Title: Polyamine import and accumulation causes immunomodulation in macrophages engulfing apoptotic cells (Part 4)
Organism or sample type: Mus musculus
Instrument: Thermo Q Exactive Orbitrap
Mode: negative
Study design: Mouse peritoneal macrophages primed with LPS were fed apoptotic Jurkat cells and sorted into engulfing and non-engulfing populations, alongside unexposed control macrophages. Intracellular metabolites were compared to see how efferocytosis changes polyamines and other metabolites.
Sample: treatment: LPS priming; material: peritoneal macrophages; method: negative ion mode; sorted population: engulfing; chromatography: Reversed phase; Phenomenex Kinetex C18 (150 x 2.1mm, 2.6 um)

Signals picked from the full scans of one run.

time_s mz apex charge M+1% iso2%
109 160.062 2.1e4 - - -
109 333.059 1.5e4 - - -
110 135.044 7.5e4 - - -
110 268.191 4.6e4 - - -
110 136.014 1.9e4 - - -
110 151.039 1.2e5 - - -
110 534.984 3.2e4 - - -
110 277.144 2.9e4 - - -
110 304.212 2.2e4 - - -
110 151.060 7.4e4 - - -
110 256.191 5.4e4 - - -
110 313.114 4.1e4 - - -
110 141.091 3.6e4 - - -
110 255.232 3.5e4 - - -
110 125.899 3.3e4 - - -
110 343.212 3.1e4 - - -
110 131.984 2.8e4 - - -
110 169.061 2.7e4 - - -
110 221.131 2.6e4 - - -
110 160.976 2.2e4 - - -
110 111.044 1.9e4 - - -
110 132.019 1.7e4 - - -
110 244.137 1.7e4 - - -
110 85.039 1.6e4 - - -
110 156.040 1.5e4 - - -
110 191.093 1.4e4 - - -
111 217.002 1.9e5 - - -
111 165.040 1.2e5 - - -
111 252.103 1.1e5 - - -
111 309.153 9.1e4 - - -
111 140.045 7.8e4 - - -
111 187.009 4.4e4 - - -
111 225.061 4.1e4 - - -
111 220.959 4.0e4 - - -
111 235.973 3.4e4 - - -
111 277.184 2.8e4 - - -
111 124.003 2.6e4 - - -
111 177.967 2.1e4 - - -
111 270.974 1.9e4 - - -
111 595.288 1.9e4 - - -
111 146.054 1.7e4 - - -
111 90.018 1.7e4 - - -
111 188.093 1.6e4 - - -
111 93.027 1.6e4 - - -
111 178.993 1.5e4 - - -
111 365.140 7.5e4 - - -
111 234.975 6.0e4 - - -
111 159.083 3.9e4 - - -
111 201.025 3.7e4 - - -
111 164.082 2.9e4 - - -
111 236.970 2.6e4 - - -
111 221.957 2.3e4 - - -
111 238.087 1.8e4 - - -
111 137.939 1.6e4 - - -
112 223.028 2.7e4 - - -
112 228.993 2.2e4 - - -
112 222.955 1.8e4 - - -
112 171.040 1.5e4 - - -
112 275.168 5.7e4 - - -
112 251.112 2.4e4 - - -
112 242.943 2.0e4 - - -
112 199.133 2.0e5 - - -
112 118.925 1.4e5 - - -
112 283.103 1.4e5 - - -
112 236.105 1.2e5 - - -
112 345.049 1.1e5 - - -
112 323.168 1.0e5 - - -
112 208.104 6.6e4 - - -
112 104.017 6.4e4 - - -
112 215.164 5.9e4 - - -
112 94.970 4.7e4 - - -
112 213.149 4.7e4 - - -
112 171.001 4.4e4 - - -
112 97.028 4.2e4 - - -
112 253.093 3.6e4 - - -
112 84.950 3.4e4 - - -
112 155.070 2.7e4 - - -
112 254.175 2.4e4 - - -
112 139.014 2.4e4 - - -
112 291.200 2.3e4 - - -
112 571.288 2.0e4 - - -
112 134.023 1.9e4 - - -
112 103.002 1.5e4 - - -
112 79.955 1.5e4 - - -
113 379.155 1.7e5 1 15 -
113 123.007 1.4e5 - - -
113 92.973 1.3e5 - - -
113 621.304 1.3e5 1 41 -
113 110.023 1.1e5 - - -
113 237.098 1.1e5 - - -
113 355.139 1.0e5 - - -
113 125.899 8.7e4 - - -
113 93.033 8.5e4 - - -
113 183.010 8.2e4 - - -
113 111.007 7.4e4 - - -
113 359.065 7.4e4 1 20 -
113 369.155 7.2e4 - - -
113 187.060 7.1e4 - - -
113 105.018 6.2e4 - - -
113 139.002 6.1e4 - - -
113 201.040 5.7e4 - - -
113 555.273 5.4e4 - - -
113 279.163 4.8e4 - - -
113 158.938 4.8e4 - - -
113 185.045 4.4e4 - - -
113 137.023 3.6e4 - - -
113 112.003 3.6e4 - - -
113 135.944 3.5e4 - - -
113 136.006 3.4e4 - - -
113 127.896 3.4e4 - - -
113 341.173 3.3e4 - - -
113 256.959 2.8e4 - - -
113 158.977 2.7e4 - - -
113 132.044 2.6e4 - - -
113 123.044 2.6e4 - - -
113 139.039 2.4e4 - - -
113 211.133 2.3e4 - - -
113 228.087 2.0e4 - - -
113 156.029 2.0e4 - - -
113 194.097 1.9e4 - - -
113 150.055 1.9e4 - - -
113 134.864 1.8e4 - - -
113 148.039 1.8e4 - - -
113 159.938 1.8e4 - - -
113 597.304 1.3e5 1 23 -
113 138.018 1.3e5 - - -
113 132.866 3.6e4 - - -
113 393.158 3.6e4 - - -
113 157.013 3.0e4 - - -
113 283.264 2.5e4 - - -
113 194.973 2.2e4 - - -
113 129.018 2.0e4 - - -
113 557.288 2.0e4 - - -
113 407.173 1.9e4 - - -
113 207.942 1.7e4 - - -
114 222.120 1.5e5 - - -
114 564.329 1.5e4 - - -
114 353.199 1.3e5 - - -
114 337.184 4.7e4 - - -
114 522.283 2.8e4 - - -
114 271.191 2.0e4 - - -
114 168.029 1.3e4 - - -
114 393.171 1.2e5 1 19 -
114 568.361 4.3e4 1 36 -
114 482.254 3.1e4 - - -
114 147.945 2.3e4 - - -
114 224.121 2.2e4 - - -
114 295.085 2.0e4 - - -
114 150.000 1.8e4 - - -
114 588.330 1.7e4 - - -
114 135.970 1.5e4 - - -
114 152.082 1.4e4 - - -
115 509.288 4.7e4 - - -
115 221.112 3.0e4 - - -
115 303.199 2.6e4 - - -
115 100.932 2.3e4 - - -
115 421.225 1.4e4 - - -
115 221.084 1.1e4 - - -
115 252.103 7.2e4 - - -
115 582.377 3.4e4 - - -
115 371.138 2.3e4 - - -
115 221.103 1.9e4 - - -
115 367.214 1.9e4 - - -
115 225.110 1.6e5 - - -
115 157.086 1.5e5 1 9 -
115 473.402 6.0e4 1 34 -
115 407.187 5.6e4 1 26 -
115 307.194 4.7e4 - - -
115 383.036 3.5e4 - - -
115 155.106 3.2e4 - - -
115 189.112 3.0e4 - - -
115 277.184 1.7e4 - - -
115 187.097 1.6e4 - - -
115 229.180 1.5e4 - - -
115 227.068 1.2e4 - - -
116 599.319 1.9e5 1 26 -
116 337.205 7.0e4 - - -
116 159.101 4.6e4 - - -
116 407.280 4.1e4 - - -
116 279.082 1.7e4 - - -
116 201.065 1.7e4 - - -
116 270.207 4.0e4 - - -
116 792.575 1.4e4 - - -
117 473.282 6.4e4 1 32 -
117 353.215 2.9e4 - - -
117 417.210 1.7e4 - - -
117 449.311 1.6e4 - - -
117 778.559 1.6e4 - - -
117 131.989 1.4e4 - - -
117 149.034 1.1e4 - - -
117 126.066 1.1e4 - - -
117 153.991 4.3e4 - - -
117 436.283 3.4e4 - - -
117 321.210 3.0e4 - - -
117 381.231 2.5e4 - - -
117 152.034 2.3e4 - - -
117 940.963 1.6e4 - - -
117 419.283 1.2e4 - - -
117 839.562 1.1e4 - - -
117 100.959 9.0e3 - - -
